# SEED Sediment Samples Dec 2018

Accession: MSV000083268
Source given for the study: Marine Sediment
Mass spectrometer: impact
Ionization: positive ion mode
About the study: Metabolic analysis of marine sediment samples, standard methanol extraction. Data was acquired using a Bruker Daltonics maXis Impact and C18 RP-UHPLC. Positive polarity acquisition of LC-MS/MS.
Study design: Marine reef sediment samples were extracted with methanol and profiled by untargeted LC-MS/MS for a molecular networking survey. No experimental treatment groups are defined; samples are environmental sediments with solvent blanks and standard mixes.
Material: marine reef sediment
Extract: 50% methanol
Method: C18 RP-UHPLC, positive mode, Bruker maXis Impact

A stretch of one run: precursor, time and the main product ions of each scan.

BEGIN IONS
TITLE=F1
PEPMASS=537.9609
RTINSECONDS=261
537.9611 100
536.2899 18
535.9543 24
526.2896 3
525.2890 9
493.2637 6
481.2631 7
449.2356 4
437.2360 6
405.2108 3
393.2090 4
349.1829 2
221.1391 3
177.1128 9
166.0906 3
144.0781 4
133.0866 16
89.0604 14
END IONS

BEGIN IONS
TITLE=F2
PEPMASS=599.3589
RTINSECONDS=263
597.3638 10
569.3163 5
557.9540 8
552.9732 23
552.6364 33
437.2307 11
251.0775 8
221.1364 13
177.1111 14
145.0842 8
134.0865 7
133.0861 100
102.0684 8
99.0427 6
89.0605 66
END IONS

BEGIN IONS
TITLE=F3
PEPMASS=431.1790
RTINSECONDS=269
431.1786 100
375.1180 1
288.0664 1
287.0638 13
186.1179 1
185.1151 4
142.9485 1
124.9377 13
END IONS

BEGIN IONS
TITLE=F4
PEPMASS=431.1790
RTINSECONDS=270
431.1785 100
415.2313 2
332.1721 1
288.0656 2
287.0648 13
201.1112 2
186.1195 1
185.1157 4
183.0995 1
162.9184 1
124.9379 13
END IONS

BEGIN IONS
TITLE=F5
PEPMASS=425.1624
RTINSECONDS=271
425.1624 100
423.2086 6
325.0782 10
317.0615 5
299.0559 33
281.0499 19
269.0090 5
217.0676 5
216.9789 5
171.0993 17
162.9496 8
136.9299 10
END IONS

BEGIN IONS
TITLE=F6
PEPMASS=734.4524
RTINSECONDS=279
734.4428 14
699.4129 13
391.2403 12
303.1869 24
260.1548 11
259.1522 19
215.1271 100
143.0744 10
133.0858 15
89.0589 11
END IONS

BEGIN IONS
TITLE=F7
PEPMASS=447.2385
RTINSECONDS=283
447.2383 100
427.2473 5
393.2143 4
384.2256 3
361.2054 5
339.1892 6
317.1775 4
295.1633 4
277.1001 4
216.1328 5
215.1289 30
207.0438 3
199.0942 3
174.0698 4
171.1039 5
166.0882 4
152.0602 4
133.0869 3
125.0950 6
109.1019 3
107.0877 4
99.0490 3
97.1015 4
89.0566 4
83.0889 3
END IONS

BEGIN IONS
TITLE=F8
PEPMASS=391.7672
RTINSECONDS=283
389.1549 14
230.1475 34
229.1425 100
196.9027 12
123.1161 20
79.0551 12
END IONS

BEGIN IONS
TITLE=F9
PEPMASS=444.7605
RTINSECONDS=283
427.2428 16
339.1872 13
321.1250 19
215.1281 100
199.1308 12
197.1179 20
185.1169 22
133.0880 21
125.0965 18
107.0846 13
89.0588 12
END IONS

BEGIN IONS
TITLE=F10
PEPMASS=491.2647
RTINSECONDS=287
491.2639 100
489.2031 2
471.7684 2
405.7314 2
361.7036 2
361.2096 2
349.1908 2
321.1186 2
317.1785 3
273.1505 2
259.1560 3
251.0742 2
216.1319 3
215.1289 16
197.1167 4
166.0949 2
133.0848 3
125.0975 3
117.0687 2
93.0708 2
END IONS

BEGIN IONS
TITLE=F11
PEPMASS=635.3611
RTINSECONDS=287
635.3605 100
633.4720 1
633.3989 11
633.3445 1
632.3494 2
602.3517 1
584.3533 1
486.2716 1
481.2688 1
463.2467 2
450.2165 2
449.2049 1
448.2216 1
353.2261 1
301.1890 2
284.1631 3
215.1275 7
199.1342 3
148.0418 1
133.0885 1
132.9880 1
125.0989 2
89.0601 2
END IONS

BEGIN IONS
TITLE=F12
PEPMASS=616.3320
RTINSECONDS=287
616.3353 100
614.3409 9
558.0157 41
540.0075 94
477.9930 65
475.9929 47
457.9860 12
455.9983 18
453.8877 9
415.9721 15
413.9740 30
393.9672 31
371.9683 11
354.9400 8
353.9459 9
351.9586 11
331.9541 17
329.9552 9
311.9451 9
311.0049 11
304.1830 10
303.1903 17
289.9457 13
267.9352 9
259.1522 9
245.9378 11
215.1272 84
199.1386 8
197.1202 9
177.1116 10
166.0522 10
141.0905 10
133.0849 19
125.0941 12
121.0754 13
89.0620 12
END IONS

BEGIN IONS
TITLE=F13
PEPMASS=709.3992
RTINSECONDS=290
709.3982 100
707.3793 8
705.8920 8
705.3970 3
534.1686 3
533.1594 8
511.1807 3
508.2115 3
507.2036 3
505.1647 3
490.2015 7
489.1961 17
467.2171 10
449.2140 4
229.1420 4
END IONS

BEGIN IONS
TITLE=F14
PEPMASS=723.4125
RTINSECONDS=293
723.4133 100
721.3979 2
720.9100 1
720.4114 2
595.3236 1
569.3107 1
259.1526 2
216.1296 3
215.1274 14
200.1369 2
199.1317 7
177.1150 2
175.0972 1
160.0788 7
133.0855 3
125.0941 1
121.0768 2
89.0600 3
END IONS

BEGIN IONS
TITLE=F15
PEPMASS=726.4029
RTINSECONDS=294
726.4043 25
724.4189 44
723.4140 100
349.2042 2
347.2046 2
259.1567 3
243.1618 1
216.1318 3
215.1271 20
200.1358 3
199.1330 31
185.1138 2
177.1112 4
160.0788 6
133.0860 2
121.0758 4
117.0917 2
101.0602 1
89.0601 6
END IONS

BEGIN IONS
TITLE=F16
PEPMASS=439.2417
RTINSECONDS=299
439.2384 100
436.2331 22
223.0937 15
199.1319 98
160.0781 18
109.1007 18
89.0610 21
END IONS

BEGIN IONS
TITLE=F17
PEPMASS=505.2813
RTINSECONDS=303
505.2783 100
502.2703 4
200.1355 6
199.1340 45
109.1019 8
73.0283 4
END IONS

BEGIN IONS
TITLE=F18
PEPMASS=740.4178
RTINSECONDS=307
740.4167 71
738.4294 46
737.4315 100
669.3622 4
213.1512 5
200.1376 4
199.1336 33
133.0855 7
END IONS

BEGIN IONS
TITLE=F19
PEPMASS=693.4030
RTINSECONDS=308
693.4023 100
691.3909 7
215.1265 5
214.1541 4
213.1484 9
133.0851 5
END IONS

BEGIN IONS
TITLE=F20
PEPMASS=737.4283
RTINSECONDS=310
737.4296 100
735.4113 5
695.3873 4
431.1888 3
413.1779 5
351.2064 5
214.1546 4
213.1503 15
END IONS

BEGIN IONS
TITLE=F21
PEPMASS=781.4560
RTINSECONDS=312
781.4534 100
779.4244 8
587.1252 5
577.0974 3
485.2133 4
468.1932 6
467.1937 17
445.2130 4
213.1477 17
133.0865 4
END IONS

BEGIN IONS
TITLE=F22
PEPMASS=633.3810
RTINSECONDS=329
633.3853 100
226.9523 5
205.1007 21
158.9648 6
133.0871 13
END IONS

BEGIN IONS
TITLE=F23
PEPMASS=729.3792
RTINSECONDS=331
729.3820 100
321.2394 6
207.0979 12
133.0849 8
END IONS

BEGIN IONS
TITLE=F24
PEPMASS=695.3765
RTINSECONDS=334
695.3786 100
693.3985 5
241.1810 8
133.0876 4
80.9476 4
END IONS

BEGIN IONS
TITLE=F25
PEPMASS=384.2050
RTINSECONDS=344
332.1352 3
331.1302 46
285.1681 2
284.1647 4
275.0681 16
231.0782 12
227.0465 7
193.0273 5
181.0257 3
176.0202 4
175.0157 100
166.0502 4
165.0657 1
150.0265 2
149.0243 15
148.0392 3
147.1151 5
147.0780 1
137.1320 4
133.0268 1
121.0275 1
101.0599 2
83.0481 3
71.0489 1
END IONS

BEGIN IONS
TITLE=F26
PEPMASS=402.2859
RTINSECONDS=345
402.2881 8
387.1902 7
332.1331 5
331.1300 43
288.2082 5
287.2063 19
286.2008 100
275.0692 4
231.0800 8
230.1399 18
227.0526 5
175.0158 32
174.0816 5
172.1317 7
158.1175 5
115.9617 4
END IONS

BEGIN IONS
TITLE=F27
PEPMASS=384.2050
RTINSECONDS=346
331.1301 8
313.0802 2
302.1759 2
301.2011 3
285.1683 3
284.1646 20
275.0651 3
175.0165 13
167.0544 4
166.0488 25
165.0658 5
154.1595 5
151.0279 4
150.0294 7
149.0237 100
148.0392 15
137.1328 27
135.1151 2
133.0290 3
121.0298 10
95.0864 7
81.0701 2
END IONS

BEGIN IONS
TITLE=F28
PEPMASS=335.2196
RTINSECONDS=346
335.2198 100
127.0364 29
END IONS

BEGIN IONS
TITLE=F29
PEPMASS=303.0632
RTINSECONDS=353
285.2929 34
284.2969 100
116.0524 30
106.0860 46
102.0915 39
88.0220 33
END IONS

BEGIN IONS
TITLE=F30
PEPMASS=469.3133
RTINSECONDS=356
469.3139 100
467.2959 6
401.2108 1
365.2637 3
363.2495 1
321.2460 1
319.2207 1
261.1287 2
260.1209 4
259.1157 31
217.1053 1
215.0889 2
185.1537 1
174.0837 1
173.0779 3
172.0672 1
171.0637 8
129.0550 1
127.0351 1
END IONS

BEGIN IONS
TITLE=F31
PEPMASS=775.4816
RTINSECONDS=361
775.4828 100
773.9529 5
773.4560 15
772.4606 9
459.2263 9
323.2617 11
199.1361 5
89.0612 5
END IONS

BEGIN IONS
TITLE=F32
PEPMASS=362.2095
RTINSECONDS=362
314.0698 5
301.1894 9
296.0529 4
284.1648 26
258.1840 7
203.1124 11
178.0493 3
166.0501 28
165.0653 15
154.1599 11
150.0288 11
149.0231 79
148.0384 38
138.1399 5
137.1319 47
135.1182 7
134.0600 5
133.0249 4
123.0456 5
122.0591 7
121.0297 9
109.1045 4
106.0353 10
105.0338 100
95.0862 17
90.9770 5
81.0724 4
77.0379 4
END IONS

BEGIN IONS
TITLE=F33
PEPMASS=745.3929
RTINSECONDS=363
745.3942 100
744.4262 1
END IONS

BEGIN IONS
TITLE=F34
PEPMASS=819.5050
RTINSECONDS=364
819.5045 100
817.4855 16
817.4282 13
816.4894 8
767.3735 5
323.2561 30
226.9519 6
216.9171 6
158.9646 6
END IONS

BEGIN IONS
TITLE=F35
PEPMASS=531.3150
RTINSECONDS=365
531.3130 100
339.2520 11
323.2581 12
321.2462 5
295.2278 19
277.2160 9
262.9222 5
165.1289 8
151.1103 5
123.1155 5
89.0601 6
81.0708 8
END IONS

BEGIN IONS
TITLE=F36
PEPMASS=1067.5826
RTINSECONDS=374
1067.5887 100
903.5533 3
902.5483 6
767.4120 2
766.4221 4
749.4066 6
748.4156 6
604.3691 2
603.3585 7
602.3568 17
601.3734 3
584.3488 3
478.2339 2
467.2365 3
466.2352 8
465.2500 2
454.3423 2
449.2070 3
448.2208 4
303.1745 3
302.1764 8
301.1883 3
300.2072 5
284.1646 2
137.1317 5
END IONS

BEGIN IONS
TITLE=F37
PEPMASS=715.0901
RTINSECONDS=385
715.0878 100
713.4013 4
713.0804 3
712.7465 2
700.7533 2
700.4071 3
700.0828 2
696.1478 2
695.9174 3
685.3991 2
671.3960 4
671.0670 8
670.7246 5
657.3739 2
613.3364 2
611.9863 2
569.3140 2
525.2823 2
481.2567 3
437.2418 2
309.2675 3
308.2654 4
307.2642 23
245.2282 3
177.1130 2
135.1207 2
133.0872 6
101.0618 2
95.0863 3
89.0615 6
END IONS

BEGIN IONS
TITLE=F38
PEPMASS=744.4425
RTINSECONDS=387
744.4423 100
742.0982 3
741.4373 5
729.7565 3
701.4064 3
700.7468 5
700.4105 5
700.0712 6
685.7438 3
657.3786 3
466.2259 5
448.2243 15
437.2378 4
308.2650 4
307.2654 27
302.1764 3
284.1650 8
245.2263 3
160.0414 6
154.1613 4
137.1335 3
133.0845 7
95.0861 4
89.0616 9
END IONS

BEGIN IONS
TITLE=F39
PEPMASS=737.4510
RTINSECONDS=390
737.4460 100
735.4363 1
734.9358 1
734.7639 2
734.4330 5
734.1035 2
719.7416 1
713.3859 1
690.4123 1
680.3922 1
671.9091 1
671.4074 1
669.3621 1
625.3409 1
613.3412 1
569.3190 1
526.2853 1
525.2831 1
399.1867 1
351.2864 1
309.2644 1
308.2693 3
307.2627 14
263.2403 1
243.2085 1
243.1185 1
221.1401 1
194.1028 1
177.1122 2
158.9651 1
145.0877 1
144.0775 1
133.0871 4
123.1173 1
107.0873 1
89.0589 1
END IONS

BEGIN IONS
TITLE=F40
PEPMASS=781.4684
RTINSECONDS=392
781.4659 100
779.4535 1
778.9602 2
778.7961 1
778.4575 2
715.9332 1
715.4282 2
613.3292 1
569.3103 1
525.2778 1
309.2675 1
308.2646 4
307.2609 17
263.2342 1
221.1356 1
177.1105 2
133.0853 5
109.0993 1
95.0856 1
89.0591 2
END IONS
